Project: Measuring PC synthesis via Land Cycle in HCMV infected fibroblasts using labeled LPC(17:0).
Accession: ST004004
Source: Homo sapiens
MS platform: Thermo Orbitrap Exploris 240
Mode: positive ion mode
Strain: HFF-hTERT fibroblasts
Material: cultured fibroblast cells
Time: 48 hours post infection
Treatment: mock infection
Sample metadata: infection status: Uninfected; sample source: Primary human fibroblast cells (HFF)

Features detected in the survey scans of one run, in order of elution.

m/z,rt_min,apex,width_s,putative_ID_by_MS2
776.544,7.07,1.0e6,11,
1488.891,7.07,8.6e5,4,
575.503,7.08,1.3e6,6,
1483.936,7.08,8.8e5,6,
1475.088,7.09,1.0e6,6,
758.569,7.10,5.4e8,9,
720.554,7.10,6.9e7,7,
716.522,7.10,4.3e7,6,C39H75NO8P+
764.522,7.10,1.6e7,5,
786.503,7.10,1.3e6,6,
678.506,7.10,7.9e5,5,
738.504,7.11,3.0e6,8,C39H74NNaO8P+
1237.813,7.11,2.9e6,5,
801.575,7.11,9.0e5,4,
1516.130,7.12,1.3e6,8,
369.351,7.12,1.1e6,6,
784.547,7.12,9.8e5,4,
1474.084,7.12,9.3e5,6,
869.601,7.12,9.2e5,3,
376.212,7.12,9.2e5,6,
782.569,7.13,8.3e7,7,
838.559,7.13,1.5e6,10,
761.552,7.13,1.3e6,4,
764.557,7.13,1.1e6,6,
777.575,7.13,9.2e5,4,
842.626,7.13,7.9e5,4,
435.326,7.14,5.1e7,4,
740.522,7.14,2.1e7,4,
932.622,7.14,1.5e6,7,PI 40:4; C49H87O13P [M+NH4]+
762.502,7.14,1.4e6,6,
722.512,7.15,1.2e7,4,C41H73NO7P+
814.559,7.15,3.0e6,12,
536.503,7.15,1.8e6,4,
744.494,7.15,1.1e6,5,
1263.830,7.16,1.4e7,4,
690.543,7.16,4.6e6,8,
1280.858,7.16,8.6e5,3,
804.551,7.17,1.9e6,7,
771.573,7.18,3.5e6,18,
1285.811,7.18,2.7e6,5,
